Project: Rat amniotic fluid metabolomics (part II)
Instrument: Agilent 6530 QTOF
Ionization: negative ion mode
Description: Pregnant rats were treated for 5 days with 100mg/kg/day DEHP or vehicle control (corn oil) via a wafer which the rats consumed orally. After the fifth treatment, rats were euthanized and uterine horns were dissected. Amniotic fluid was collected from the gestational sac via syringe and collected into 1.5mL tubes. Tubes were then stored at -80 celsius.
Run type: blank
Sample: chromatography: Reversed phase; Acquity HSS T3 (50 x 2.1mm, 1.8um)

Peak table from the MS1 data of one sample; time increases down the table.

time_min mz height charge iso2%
8.41 242.043 2.2e3 - -
8.43 175.055 2.5e3 - -
8.43 232.916 1.6e3 - -
8.44 178.973 1.5e3 - -
8.46 482.112 2.2e3 - -
8.46 611.065 1.6e3 - -
8.46 473.077 1.5e3 - -
8.47 543.080 4.7e3 1 12
8.47 405.091 4.4e3 1 -
8.47 465.066 2.7e3 1 -
8.47 781.242 7.8e3 - -
8.49 776.230 5.1e3 - -
8.49 143.086 2.5e3 - -
8.50 391.140 5.7e3 1 -
8.50 894.311 3.6e3 2 -
8.51 239.144 6.1e3 1 -
8.51 816.141 5.9e3 1 73
8.51 831.228 2.8e3 1 -
8.51 283.134 2.4e3 1 -
8.51 445.060 2.2e3 1 -
8.51 755.245 1.7e3 1 -
8.52 693.615 4.1e3 - -
8.52 505.977 2.7e3 1 103
8.52 443.109 2.5e3 - -
8.52 435.165 2.0e3 - -
8.52 710.251 1.8e3 2 -
8.52 779.243 1.5e3 - -
8.53 775.228 1.0e4 - -
8.54 441.123 2.2e3 1 -
8.55 843.216 4.8e3 1 19
8.55 782.245 3.6e3 - -
8.55 771.216 2.8e3 1 51
8.56 849.228 1.5e3 1 -
8.57 481.109 9.2e3 - -
8.57 543.080 4.9e3 1 10
8.57 549.096 1.7e3 1 -
8.57 611.066 1.5e3 1 -
8.57 471.079 3.7e3 1 39
8.59 204.066 3.9e3 1 -
8.60 294.056 1.0e4 1 8
8.61 335.090 3.0e3 - -
8.62 452.060 2.8e3 1 14
8.62 229.017 1.6e3 - -
8.63 137.025 3.0e3 - -
8.65 427.219 1.6e3 1 -
8.67 185.081 2.0e3 - -
8.68 143.071 1.5e3 - -
8.69 217.108 1.6e3 - -
8.72 236.093 5.4e3 1 -
8.72 178.976 1.6e3 - -
8.73 369.082 1.6e3 - -
8.73 275.103 1.4e3 - -
8.75 449.215 2.4e3 1 -
8.77 313.035 3.1e3 - -
8.80 303.008 1.5e3 - -
8.81 313.037 4.1e3 1 -
8.82 242.943 5.3e3 - -
8.82 247.047 3.4e3 - -
8.82 246.052 7.3e3 - -
8.82 223.007 2.3e3 - -
8.82 244.041 1.7e3 - -
8.92 717.290 5.0e3 1 12
8.92 429.159 3.4e3 1 12
8.92 473.096 3.2e3 1 39
8.92 545.096 3.0e3 1 -
8.92 405.109 7.4e3 1 43
8.92 483.125 6.4e3 1 -
8.92 477.109 5.9e3 1 8
8.92 718.291 2.4e3 1 -
8.92 785.276 2.4e3 1 -
8.92 467.080 1.5e3 1 34
8.95 381.077 2.1e3 1 -
9.02 907.448 1.6e3 1 -
9.09 371.107 5.9e3 1 -
9.13 439.161 2.5e3 1 -
9.19 741.379 7.3e3 1 12
9.21 777.827 6.6e3 2 -
9.21 785.811 2.0e3 2 -
9.22 788.820 1.9e3 2 -
9.22 789.316 1.5e3 2 -
9.26 495.224 2.0e3 1 -
9.32 231.077 1.7e3 - -
9.32 459.152 1.4e3 - -
9.33 710.390 3.4e3 2 -
9.33 197.081 7.7e3 1 -
9.36 295.028 7.9e3 1 -
9.38 471.244 1.6e3 - -
9.40 959.496 4.1e3 1 21
9.40 345.134 2.1e3 - -
9.42 190.928 1.4e3 - -
9.45 174.056 1.7e3 - -
9.46 130.066 2.8e3 - -
9.47 493.242 4.1e3 1 52
9.53 731.318 6.2e3 2 -
9.53 742.310 1.5e3 2 -
9.57 381.076 4.4e3 - -
9.58 189.112 1.6e3 - -
9.62 155.071 2.9e3 - -
9.62 918.449 1.7e3 1 -
9.64 243.033 7.1e3 1 -
9.67 871.863 4.4e3 2 -
9.67 130.962 1.5e3 - -
9.68 379.161 3.5e3 1 -
9.68 232.916 1.7e3 - -
9.78 215.029 1.5e3 - -
9.82 214.026 2.6e3 - -
9.93 161.025 4.4e3 - -
9.93 345.057 2.6e3 1 -
9.93 211.097 2.0e3 - -
9.93 407.029 1.7e3 - -
9.93 323.075 8.7e3 1 -
9.93 313.046 3.3e3 - -
9.93 277.070 3.1e3 1 -
9.93 339.040 2.9e3 - -
9.93 407.025 1.8e3 - -
9.96 215.025 1.9e3 - -
9.98 487.306 7.1e3 1 34
10.01 189.113 2.6e3 - -
10.03 157.012 1.5e3 - -
10.04 230.956 1.9e3 - -
10.05 615.307 9.7e3 2 -
10.05 633.295 8.0e3 2 -
10.05 178.976 2.1e3 - -
10.06 641.278 2.8e3 2 -
10.06 256.954 1.7e3 - -
10.06 651.284 1.6e3 2 -
10.07 638.309 1.9e3 2 -
10.10 537.268 5.1e3 1 37
10.12 145.087 3.7e3 - -
10.14 215.034 1.7e3 - -
10.15 181.086 1.6e3 - -
10.17 257.011 1.4e3 - -
10.19 193.050 1.7e3 - -
10.20 304.914 1.7e3 - -
10.20 130.960 1.5e3 - -
10.21 902.453 6.3e3 1 19
10.21 938.431 1.5e3 1 -
10.27 231.033 1.7e3 - -
10.28 962.434 7.8e3 1 16
10.33 232.916 1.7e3 - -
10.38 261.133 2.2e3 - -
10.40 269.150 5.6e3 1 -
10.41 188.072 2.9e3 - -
10.41 256.059 2.7e3 - -
10.42 425.146 2.2e3 1 -
10.42 318.029 1.8e3 - -
10.43 231.035 1.4e3 - -
10.46 259.025 1.5e3 - -
10.48 519.150 1.8e3 1 -
10.53 338.091 2.7e3 - -
10.53 473.145 1.6e3 1 -
10.64 205.052 1.6e3 - -
10.67 317.114 3.8e3 1 -
10.68 581.295 3.6e3 1 43
10.70 774.824 5.6e3 2 -
10.72 178.975 1.9e3 - -
10.73 130.960 1.7e3 - -
10.74 363.181 1.6e3 1 -
10.74 159.102 1.5e3 - -
10.77 209.078 4.5e3 1 -
10.77 440.042 3.0e3 1 22
10.77 781.360 1.6e3 2 -
10.78 175.020 3.0e3 - -
10.80 397.151 3.7e3 1 -
10.81 904.393 4.0e3 1 20
10.83 232.917 1.5e3 - -
10.83 411.130 3.9e3 1 -
10.86 283.264 2.1e3 - -
10.89 259.027 3.5e3 - -
10.93 355.113 4.4e3 1 11
10.93 552.247 2.1e3 1 -
11.01 485.167 6.5e3 1 -
11.06 183.066 2.6e3 - -
11.06 203.128 2.1e3 - -
11.08 317.114 4.4e3 1 -
11.08 273.123 1.7e3 - -
11.09 194.046 2.6e3 - -
11.09 389.092 2.0e3 - -
11.10 171.102 4.2e3 - -
11.13 198.113 1.9e3 - -
11.14 221.946 1.5e3 - -
11.22 625.322 2.7e3 1 33
11.26 310.931 2.3e3 - -
11.31 383.154 3.4e3 - -
11.33 317.114 1.7e3 1 -
11.38 484.125 2.2e3 - -
11.48 197.081 2.9e3 - -
11.48 265.070 2.1e3 1 -
11.49 413.143 1.6e3 - -
11.53 600.390 4.0e3 1 37
11.55 255.233 1.8e3 - -
11.57 331.130 3.0e3 1 -
11.58 386.172 3.1e3 - -
11.58 213.081 1.6e3 - -
11.60 453.157 2.0e3 - -
11.60 199.097 1.8e3 - -
11.61 232.916 1.8e3 - -
11.63 803.395 2.5e3 1 15
11.69 319.192 1.6e3 - -
11.72 227.088 4.7e3 1 -
11.73 217.059 1.9e3 - -
11.74 345.155 3.9e3 1 -
11.74 289.061 1.5e3 - -
11.74 232.916 1.7e3 - -
11.74 130.955 1.5e3 - -
11.76 405.176 6.3e3 1 7
11.77 178.975 2.1e3 - -
11.78 243.124 2.1e3 - -
11.79 382.069 2.3e3 - -
11.81 130.959 1.9e3 - -
11.82 209.080 2.1e3 - -
11.82 245.136 1.8e3 - -
11.85 130.955 1.5e3 - -
11.86 255.113 2.7e3 - -
11.86 162.838 1.5e3 - -
11.87 526.265 1.0e4 2 -
11.87 544.253 1.8e3 2 -
11.88 359.125 1.8e3 1 -
11.89 367.107 1.5e3 - -
11.91 439.162 3.1e3 1 -
11.92 227.038 4.6e3 - -
11.93 347.152 4.4e3 1 -
11.94 207.931 1.6e3 - -
12.00 962.467 2.0e3 2 -
12.00 657.277 1.5e3 1 -
12.02 421.058 1.6e3 - -
12.06 707.763 3.3e3 2 -
12.06 158.090 1.8e3 - -
12.09 225.074 2.3e3 - -
12.13 140.986 4.9e3 - -
12.16 199.097 3.1e3 - -
12.17 331.130 5.5e3 1 -
12.17 162.839 1.4e3 - -
12.18 255.114 4.0e3 - -
12.18 398.063 2.0e3 - -
12.18 224.062 1.4e3 - -
12.19 421.061 3.8e3 - -
12.20 387.184 1.8e3 1 -
12.23 413.164 2.1e3 1 -
12.24 232.917 1.5e3 - -
12.24 356.118 2.0e3 - -
12.25 130.959 1.7e3 - -
12.27 223.062 2.0e3 - -
12.27 517.206 2.0e3 1 -
12.28 214.144 2.0e3 - -
12.28 171.103 1.9e3 - -
12.29 584.260 2.8e3 - -
12.29 232.914 2.0e3 - -
12.31 583.256 7.5e3 - -
12.31 349.203 1.8e3 1 -
12.34 134.866 2.4e3 - -
12.35 428.091 2.3e3 1 -
12.36 360.103 8.0e3 1 11
12.36 418.061 1.8e3 - -
12.43 130.954 1.6e3 - -
12.44 232.917 1.8e3 - -
12.46 166.924 1.8e3 - -
12.47 352.086 6.8e3 - -
12.50 239.092 3.8e3 1 -
12.50 353.089 1.6e3 - -
12.51 221.946 2.6e3 - -
12.59 245.082 1.9e3 - -
12.61 452.192 1.4e3 1 -
12.64 249.112 1.5e3 - -
12.71 220.941 1.5e3 - -
12.73 180.973 3.6e3 - -
12.74 962.448 4.6e3 1 19
12.75 230.955 1.7e3 - -
12.76 178.975 2.2e3 - -
12.76 160.842 1.9e3 - -
12.76 265.851 1.6e3 - -
12.80 173.118 4.1e3 1 -
12.80 220.942 1.7e3 - -
12.81 343.995 2.4e3 - -
12.83 283.118 2.2e3 - -
12.86 407.207 2.8e3 - -
12.86 130.955 1.7e3 - -
12.87 397.179 4.5e3 1 41
12.89 727.844 3.6e3 2 -
12.89 441.115 1.7e3 - -
12.92 451.141 4.6e3 1 -
12.94 445.193 1.5e3 - -
12.94 385.157 3.3e3 - -
12.94 183.102 2.2e3 - -
12.96 190.928 1.8e3 - -
12.96 453.175 1.6e3 1 -
12.99 130.951 2.1e3 - -
12.99 331.153 2.0e3 - -
12.99 201.113 6.1e3 1 -
13.03 283.118 5.2e3 1 -
13.03 445.205 2.7e3 1 -
13.03 271.068 1.5e3 - -
13.04 313.106 2.1e3 - -
13.04 130.952 2.1e3 - -
13.04 313.116 2.5e3 - -
13.04 387.038 1.6e3 - -
13.05 177.128 9.9e3 1 -
13.05 289.105 5.0e3 1 -
13.05 319.051 3.2e3 1 -
13.05 471.202 2.5e3 1 -
13.05 493.185 1.8e3 1 27
13.05 357.096 1.7e3 - -
13.06 508.278 6.6e3 1 7
13.06 325.067 2.1e3 - -
13.06 317.106 1.7e3 - -
13.07 209.094 1.6e3 - -
13.09 589.304 1.7e3 1 -
13.10 200.129 6.5e3 - -
13.10 227.089 1.7e3 - -
13.14 399.194 1.4e3 - -
13.15 530.165 2.6e3 1 -
13.15 134.868 1.8e3 - -
13.16 213.113 6.2e3 1 -
13.16 190.932 1.5e3 - -
13.16 189.091 1.5e3 - -
13.20 591.317 1.5e3 - -
13.25 188.951 6.5e3 - -
13.25 190.945 4.3e3 - -
13.25 378.918 1.5e3 - -
13.26 258.932 1.5e3 - -
13.27 144.960 1.6e3 - -
13.29 207.931 1.8e3 - -
13.32 666.802 2.2e3 2 -
13.33 437.055 6.8e3 1 -
13.34 223.097 3.8e3 - -
13.35 232.916 1.8e3 - -
13.37 190.933 1.6e3 - -
13.41 593.333 1.9e3 - -
13.44 367.129 2.6e3 1 -
13.44 385.169 3.0e3 - -
13.44 234.078 1.5e3 - -
13.45 413.200 2.5e3 1 -
13.45 313.119 1.6e3 - -
13.49 213.113 3.0e3 - -
13.54 954.992 1.9e3 2 -
13.55 944.000 7.7e3 2 -
13.55 222.113 3.4e3 - -
13.55 967.004 1.5e3 1 -
13.56 185.118 2.2e3 1 -
13.57 462.179 1.7e3 1 -
13.62 219.847 1.4e3 - -
13.64 193.090 2.1e3 - -
13.67 462.203 1.5e3 1 -
13.81 541.265 7.1e3 1 -
13.83 130.951 2.8e3 - -
13.85 543.281 2.6e3 1 -
13.85 283.118 1.5e3 - -
13.85 309.101 6.2e3 - -
13.86 244.909 5.6e3 - -
13.86 475.195 1.8e3 1 -
13.88 493.154 1.8e3 - -
13.89 246.905 5.9e3 - -
13.89 225.111 3.4e3 1 -
13.89 424.197 2.4e3 - -
13.90 509.240 1.7e3 1 -
13.90 369.092 1.6e3 - -
13.91 229.144 1.8e3 - -
13.92 539.250 2.6e3 1 -
13.93 248.902 1.9e3 - -
13.93 173.116 1.5e3 - -
13.95 204.947 2.4e3 - -
13.95 248.961 1.7e3 - -
13.95 183.103 3.4e3 - -
13.97 206.946 1.8e3 - -
13.99 169.123 1.5e3 - -
14.00 609.253 3.4e3 1 -
14.00 431.226 2.2e3 1 -
14.05 248.959 2.2e3 - -
14.06 190.928 1.9e3 - -
14.06 351.089 1.5e3 - -
14.07 349.097 3.3e3 1 -
14.08 171.082 2.6e3 - -
14.08 265.851 1.6e3 - -
14.09 283.060 1.4e3 - -
14.18 213.113 2.7e3 1 -
14.18 397.062 2.2e3 1 -
14.19 228.160 2.7e3 - -
14.20 464.194 1.6e3 - -
14.20 253.107 5.3e3 1 -
14.20 507.209 2.1e3 1 -
14.23 520.167 1.5e3 - -
14.24 225.111 2.5e3 - -
14.25 224.062 4.1e3 1 -
14.25 527.284 1.6e3 1 -
14.26 600.285 3.1e3 1 16
14.26 185.118 1.5e3 - -
14.27 263.129 7.3e3 1 -
14.28 411.185 3.9e3 1 -
14.28 331.117 2.2e3 1 -
14.28 173.118 1.8e3 - -
14.29 523.219 1.8e3 - -
14.31 433.209 3.1e3 1 -
14.33 541.266 6.9e3 1 10
14.33 481.244 3.2e3 1 -
14.37 248.960 1.9e3 - -
14.40 479.227 1.9e3 1 -
14.40 525.269 1.7e3 - -
14.42 347.185 2.1e3 1 -
14.43 387.185 6.1e3 - -
14.45 607.237 3.3e3 1 11
